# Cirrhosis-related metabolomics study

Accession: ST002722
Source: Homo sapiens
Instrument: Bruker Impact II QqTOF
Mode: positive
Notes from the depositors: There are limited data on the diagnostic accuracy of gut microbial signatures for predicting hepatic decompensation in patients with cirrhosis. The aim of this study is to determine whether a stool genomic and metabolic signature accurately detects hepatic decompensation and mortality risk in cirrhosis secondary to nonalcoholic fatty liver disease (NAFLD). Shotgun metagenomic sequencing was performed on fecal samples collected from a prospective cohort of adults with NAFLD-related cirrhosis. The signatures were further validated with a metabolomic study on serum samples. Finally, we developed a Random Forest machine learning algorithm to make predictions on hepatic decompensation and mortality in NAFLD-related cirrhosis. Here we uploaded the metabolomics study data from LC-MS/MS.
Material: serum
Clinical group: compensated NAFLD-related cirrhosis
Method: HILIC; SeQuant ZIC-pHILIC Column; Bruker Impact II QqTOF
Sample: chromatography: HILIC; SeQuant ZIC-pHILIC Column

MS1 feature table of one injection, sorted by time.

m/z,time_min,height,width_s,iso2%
171.102,27.92,4.4e2,4,-
125.071,27.93,4.3e2,6,-
663.455,27.94,6.9e2,21,-
213.149,27.94,5.1e2,6,-
251.180,27.95,7.4e2,40,-
114.092,27.95,4.4e2,5,-
244.191,27.96,8.4e2,24,-
496.337,27.98,5.9e2,6,-
277.180,27.99,5.4e2,5,-
183.138,28.00,6.1e2,10,-
111.117,28.00,6.0e2,4,-
91.055,28.00,4.5e2,2,-
297.242,28.00,6.8e2,4,-
393.239,28.03,1.1e3,34,-
496.342,28.03,8.9e2,3,-
269.211,28.05,6.8e2,20,-
194.116,28.05,5.7e2,4,-
294.951,28.05,5.4e2,5,-
459.253,28.05,7.5e2,4,-
199.169,28.05,5.1e2,5,-
226.180,28.07,7.6e2,11,-
433.236,28.07,5.8e2,15,-
209.153,28.07,4.2e2,15,-
244.190,28.08,5.5e2,6,-
437.267,28.09,5.9e2,21,-
241.215,28.09,5.0e2,3,-
95.085,28.15,5.8e2,8,-
339.326,28.16,7.2e2,25,-
214.179,28.16,4.6e2,10,-
428.277,28.20,1.3e3,91,-
193.159,28.22,8.2e2,56,-
269.245,28.23,8.3e2,11,-
283.225,28.23,5.5e2,10,-
205.087,28.23,4.6e2,10,-
200.165,28.24,1.6e3,57,-
476.277,28.25,9.8e2,75,-
454.293,28.26,6.7e2,28,-
111.117,28.27,5.5e2,4,-
251.183,28.29,3.9e2,3,-
415.211,28.29,7.1e2,56,-
417.239,28.29,7.0e2,21,-
226.182,28.29,6.2e2,3,-
459.250,28.30,1.1e3,11,-
663.453,28.30,6.7e2,13,-
411.250,28.30,1.4e3,49,-
132.103,28.31,4.3e2,5,-
311.200,28.32,9.8e2,11,-
452.277,28.32,1.3e3,68,-
297.242,28.32,7.0e2,21,-
286.239,28.33,5.5e2,3,-
214.182,28.33,4.5e2,4,-
327.007,28.34,5.2e2,12,-
115.112,28.35,8.1e2,28,-
109.101,28.36,8.0e2,8,-
255.196,28.36,4.8e2,3,-
244.190,28.37,6.2e2,13,-
338.343,28.38,8.3e2,6,-
496.344,28.39,7.6e2,3,-
251.182,28.40,3.5e2,4,-
329.208,28.41,5.7e2,3,-
246.206,28.43,2.1e3,33,-
437.265,28.45,7.1e2,56,-
177.055,28.45,5.7e2,4,-
393.240,28.49,1.3e3,59,-
338.342,28.49,1.1e3,7,-
294.950,28.50,8.2e2,8,-
241.179,28.50,4.6e2,18,-
255.196,28.51,6.0e2,10,-
433.232,28.51,5.4e2,7,-
315.231,28.52,1.7e3,28,-
104.071,28.52,7.5e2,11,-
313.272,28.52,4.5e2,4,-
435.250,28.53,1.4e3,48,-
311.200,28.53,1.2e3,23,-
312.297,28.53,5.3e2,18,-
227.200,28.53,4.5e2,9,-
125.071,28.56,7.6e2,24,-
628.375,28.56,5.0e2,4,-
328.320,28.56,5.5e2,22,-
524.371,28.60,6.3e2,12,-
115.112,28.60,5.4e2,10,-
250.178,28.60,4.8e2,6,-
300.253,28.62,7.6e2,11,-
522.948,28.64,6.5e2,10,-
283.224,28.66,8.6e2,11,-
342.300,28.66,5.3e2,10,-
325.275,28.66,4.8e2,5,-
309.275,28.66,4.5e2,5,-
103.112,28.66,5.5e2,9,-
497.343,28.66,5.3e2,12,-
172.132,28.68,6.2e2,2,-
663.451,28.68,5.9e2,17,-
353.342,28.69,6.3e2,7,-
265.003,28.69,5.8e2,9,-
272.221,28.70,5.6e2,7,-
286.234,28.70,5.0e2,6,-
316.237,28.71,5.0e2,11,-
328.287,28.72,4.9e2,3,-
281.247,28.74,5.5e2,12,-
417.242,28.77,6.5e2,6,-
86.096,28.77,4.5e2,7,-
339.325,28.78,7.9e2,27,-
524.371,28.78,5.5e2,23,-
246.204,28.79,1.0e3,4,-
241.003,28.80,6.5e2,16,-
268.012,28.80,5.7e2,9,-
314.269,28.81,7.7e2,22,-
328.284,28.83,8.0e2,7,-
325.273,28.83,7.5e2,12,-
325.309,28.83,1.3e3,74,-
211.170,28.83,5.9e2,11,-
79.075,28.84,9.5e2,38,-
311.258,28.84,7.2e2,25,-
454.292,28.84,7.0e2,49,-
295.262,28.84,5.1e2,10,-
72.081,28.84,4.5e2,3,-
195.122,28.87,4.1e2,16,-
164.971,28.87,1.5e3,8,-
172.133,28.87,7.1e2,5,-
387.939,28.87,6.5e2,20,-
199.096,28.88,6.0e2,18,-
312.298,28.89,4.4e2,4,-
146.083,28.89,7.3e2,6,-
86.096,28.89,5.4e2,10,-
166.966,28.90,6.7e2,15,-
416.214,28.90,4.7e2,7,-
314.303,28.92,5.5e2,6,-
229.200,28.92,5.1e2,6,-
200.165,28.94,6.5e2,7,-
213.149,28.94,5.6e2,8,-
663.452,28.97,6.2e2,17,-
227.164,28.97,5.8e2,15,-
411.248,28.97,7.8e2,16,-
268.013,28.97,7.3e2,13,-
122.081,28.97,7.0e2,31,-
216.124,28.97,6.4e2,5,-
497.347,28.97,4.4e2,5,-
342.301,29.00,4.3e2,9,-
328.320,29.01,7.8e2,8,-
229.199,29.01,7.3e2,5,-
125.071,29.04,6.9e2,49,-
172.133,29.04,5.9e2,8,-
213.147,29.06,4.4e2,4,-
213.185,29.06,4.2e2,6,-
122.096,29.07,7.8e2,7,-
107.967,29.07,4.4e2,17,-
417.240,29.10,4.6e2,23,-
250.176,29.11,5.2e2,7,-
300.253,29.14,6.3e2,18,-
311.255,29.16,7.9e2,12,-
286.238,29.17,7.5e2,27,-
298.279,29.18,6.0e2,8,-
339.325,29.20,9.6e2,105,-
459.251,29.20,8.3e2,14,-
433.237,29.20,6.3e2,17,-
244.191,29.20,5.0e2,5,-
353.341,29.20,3.9e2,4,-
524.368,29.20,7.6e2,6,-
90.055,29.20,6.3e2,22,-
216.121,29.20,6.0e2,7,-
195.123,29.20,5.9e2,11,-
295.262,29.22,5.3e2,5,-
109.101,29.22,4.3e2,14,-
268.013,29.23,6.0e2,3,-
104.071,29.23,5.0e2,13,-
628.371,29.23,4.9e2,5,-
227.163,29.25,4.9e2,10,-
267.231,29.25,4.3e2,7,-
411.252,29.27,9.8e2,13,-
339.287,29.27,4.6e2,5,-
269.211,29.29,1.1e3,124,-
454.288,29.29,7.1e2,6,-
199.170,29.29,4.5e2,6,-
241.179,29.32,9.3e2,20,-
213.149,29.32,5.5e2,13,-
216.120,29.32,4.0e2,5,-
121.123,29.33,9.3e2,27,-
199.097,29.34,7.7e2,24,-
281.249,29.34,5.9e2,9,-
314.270,29.37,7.2e2,18,-
311.258,29.37,6.1e2,16,-
155.106,29.37,3.9e2,4,-
286.237,29.38,7.4e2,30,-
522.950,29.39,9.1e2,97,-
295.262,29.39,5.6e2,11,-
171.102,29.39,5.4e2,9,-
227.200,29.42,7.7e2,23,-
300.253,29.42,6.5e2,23,-
241.216,29.43,8.5e2,38,-
216.124,29.43,5.7e2,4,-
309.280,29.45,4.1e2,6,-
229.199,29.47,7.3e2,13,-
391.283,29.47,4.6e2,10,-
283.263,29.47,1.7e3,60,-
294.951,29.47,1.0e3,45,-
103.112,29.47,8.8e2,6,-
411.251,29.47,8.1e2,27,-
339.290,29.47,4.4e2,7,-
144.102,29.48,4.7e2,5,-
283.226,29.49,1.1e3,12,-
